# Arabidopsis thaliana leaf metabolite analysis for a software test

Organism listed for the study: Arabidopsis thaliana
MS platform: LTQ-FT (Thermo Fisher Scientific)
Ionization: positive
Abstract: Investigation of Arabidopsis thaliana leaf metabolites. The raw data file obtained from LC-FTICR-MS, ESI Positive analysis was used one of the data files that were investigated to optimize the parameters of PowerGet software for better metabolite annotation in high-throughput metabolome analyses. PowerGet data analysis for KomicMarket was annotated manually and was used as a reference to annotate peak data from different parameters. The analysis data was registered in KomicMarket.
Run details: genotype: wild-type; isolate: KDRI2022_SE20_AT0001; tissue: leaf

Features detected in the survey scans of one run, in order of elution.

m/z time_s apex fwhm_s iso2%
780.548 3209 1.8e4 16 -
801.457 3209 1.6e4 19 -
1371.776 3209 1.2e4 10 -
1089.653 3211 3.0e4 14 22
1123.721 3211 2.2e4 129 -
1105.670 3212 2.6e4 159 -
898.612 3214 2.1e4 93 -
825.478 3214 1.5e4 17 -
236.184 3216 3.9e4 15 -
721.493 3216 2.3e4 70 -
1126.690 3216 2.1e4 184 -
1271.730 3218 8.8e4 58 39
266.233 3218 2.3e4 20 -
865.510 3218 1.7e4 20 -
1272.688 3218 1.3e4 43 -
723.515 3218 1.3e4 76 -
831.525 3218 1.2e4 25 -
726.464 3220 3.8e4 47 -
1106.674 3222 1.9e4 159 -
680.468 3222 1.7e4 74 -
1100.716 3222 1.5e4 61 -
897.608 3224 3.3e4 97 -
379.039 3224 2.0e4 24 -
680.481 3227 1.0e5 78 -
1347.886 3227 8.9e4 47 38
685.423 3227 2.3e4 43 -
271.188 3227 1.4e4 33 -
736.544 3227 1.3e4 86 -
817.509 3229 3.6e4 12 -
897.572 3233 2.0e4 93 -
663.455 3235 1.8e4 76 -
1271.685 3237 1.3e4 47 -
805.509 3239 3.0e4 14 -
827.493 3241 9.4e4 14 10
1031.610 3241 7.8e4 16 23
1125.654 3241 2.0e4 161 -
1031.582 3241 2.0e4 16 28
1026.655 3241 1.9e4 16 21
800.553 3241 1.7e4 12 -
1087.638 3241 1.4e4 12 -
822.538 3241 1.3e4 18 -
1031.534 3241 1.2e4 12 24
827.475 3243 2.1e4 14 -
785.482 3245 5.5e4 16 -
780.527 3245 5.3e4 16 -
271.188 3245 1.2e4 16 -
561.843 3247 1.4e4 168 -
926.586 3250 4.7e4 15 19
813.517 3250 3.7e4 11 -
663.424 3250 2.9e4 13 -
931.542 3250 2.6e4 15 -
926.564 3250 1.4e4 15 -
808.561 3252 3.9e4 13 11
282.279 3254 2.8e4 9 -
1124.726 3254 1.5e4 121 -
376.028 3256 1.4e4 19 -
811.451 3258 8.1e4 17 11
789.499 3258 1.9e4 17 16
789.516 3260 1.0e5 17 12
806.525 3260 7.5e4 17 16
405.750 3260 1.9e4 21 -
282.279 3262 5.4e4 8 -
811.520 3262 3.8e4 19 -
627.463 3262 2.1e4 15 -
695.451 3267 5.0e4 13 -
236.184 3267 3.9e4 34 -
812.554 3273 2.9e4 15 -
817.491 3273 2.6e4 15 -
1124.595 3277 2.9e4 200 -
817.461 3277 1.4e4 13 -
838.569 3283 1.5e4 16 -
843.524 3285 2.7e4 14 -
266.233 3285 2.5e4 74 -
376.028 3285 1.3e4 19 -
1123.592 3289 4.7e4 199 -
1119.689 3289 1.5e4 14 -
1124.650 3293 5.1e4 399 -
1117.650 3293 1.6e4 14 -
951.544 3295 6.2e4 29 16
1117.683 3295 4.5e4 16 -
946.590 3297 8.8e4 28 -
948.618 3297 5.2e4 14 -
951.504 3297 4.1e4 29 -
767.532 3297 3.8e4 14 -
930.589 3297 2.4e4 29 -
605.478 3297 1.7e4 10 -
929.563 3297 1.5e4 12 -
540.605 3305 4.3e4 17 -
609.255 3307 7.8e4 23 -
541.281 3307 4.9e4 18 -
539.600 3307 2.6e4 10 -
1102.671 3307 1.8e4 25 -
810.899 3308 7.9e4 29 -
469.356 3308 2.9e4 16 -
188.019 3308 2.6e4 12 -
189.018 3310 1.7e4 31 -
382.028 3310 1.6e4 20 -
188.018 3310 1.6e4 20 -
818.915 3310 1.5e4 18 -
1101.612 3310 1.3e4 25 -
625.265 3310 1.2e4 18 -
541.262 3310 1.2e4 10 -
304.633 3310 1.2e4 12 -
236.184 3312 7.5e4 18 -
359.740 3312 2.4e4 7 -
269.803 3312 1.9e4 20 -
309.998 3313 7.4e4 7 -
1119.698 3313 1.7e4 12 -
382.030 3313 1.6e4 25 -
641.272 3313 1.6e4 18 -
609.304 3315 1.6e4 15 -
1118.724 3317 4.7e4 18 -
1217.556 3317 3.1e4 17 -
304.641 3317 3.0e4 17 -
1125.687 3317 2.6e4 13 -
1101.667 3317 2.1e4 33 -
1114.554 3317 1.8e4 7 -
551.854 3317 1.7e4 15 -
811.905 3317 1.2e4 15 -
810.397 3318 9.8e4 33 -
1101.698 3318 7.5e4 29 25
378.025 3318 6.7e4 23 27
235.177 3318 6.0e4 23 -
810.369 3318 5.4e4 18 -
625.276 3318 4.1e4 17 -
311.995 3318 3.4e4 17 -
188.019 3318 2.5e4 13 -
553.596 3318 2.2e4 8 -
818.413 3318 1.9e4 18 -
821.908 3318 1.7e4 10 -
1253.533 3318 1.5e4 17 83
304.634 3318 1.2e4 7 -
309.999 3323 9.7e4 7 -
378.025 3325 3.0e4 7 -
307.994 3327 2.3e4 24 -
539.594 3327 1.3e4 7 -
607.277 3335 5.3e4 11 -
379.043 3335 3.1e4 11 -
607.267 3341 9.1e4 20 -
608.276 3350 1.8e4 7 -
810.399 3354 8.2e4 20 -
540.949 3354 7.8e4 7 -
541.283 3354 3.3e4 10 -
625.277 3354 3.2e4 15 -
304.643 3354 2.8e4 16 -
308.005 3354 2.1e4 12 -
818.417 3354 2.0e4 13 -
551.353 3354 1.8e4 22 -
188.020 3354 1.7e4 14 -
540.940 3354 1.6e4 15 -
405.210 3354 1.5e4 22 -
641.273 3354 1.4e4 14 -
236.184 3355 6.9e4 28 -
376.028 3355 4.1e4 10 -
309.991 3355 2.3e4 18 -
1114.553 3355 1.8e4 11 -
553.261 3355 1.6e4 13 -
381.036 3355 1.5e4 13 -
382.030 3355 1.3e4 26 -
1102.671 3355 1.2e4 21 -
610.274 3360 6.2e4 17 -
810.369 3360 5.0e4 15 -
235.177 3360 4.7e4 15 -
376.028 3360 3.8e4 6 -
307.994 3360 3.1e4 17 -
359.734 3360 2.5e4 13 -
269.805 3360 2.5e4 8 -
359.734 3360 2.4e4 10 -
539.582 3360 2.0e4 10 -
359.743 3360 1.9e4 13 -
539.623 3360 1.9e4 11 -
304.641 3360 1.9e4 15 -
812.422 3360 1.7e4 23 -
188.019 3360 1.5e4 28 -
539.603 3362 1.9e4 29 -
610.258 3362 1.5e4 18 -
540.948 3369 7.1e4 7 -
811.922 3369 6.3e4 7 -
311.995 3369 5.4e4 7 -
1118.726 3369 4.8e4 17 -
1217.558 3369 3.6e4 9 -
311.002 3369 2.7e4 7 -
607.256 3369 2.4e4 7 -
540.605 3369 2.3e4 22 -
818.415 3369 2.3e4 7 -
188.020 3369 1.9e4 5 -
1114.555 3369 1.9e4 16 -
553.263 3369 1.8e4 7 -
1253.536 3369 1.6e4 17 -
189.018 3369 1.3e4 14 -
540.592 3369 1.2e4 9 -
611.289 3370 4.7e4 9 -
304.641 3370 2.6e4 14 -
541.282 3370 2.6e4 9 -
304.647 3376 4.8e4 9 -
1123.728 3376 1.7e4 9 -
810.399 3378 1.0e5 14 -
540.614 3378 8.9e4 9 -
236.184 3378 7.3e4 7 -
811.923 3378 6.6e4 5 -
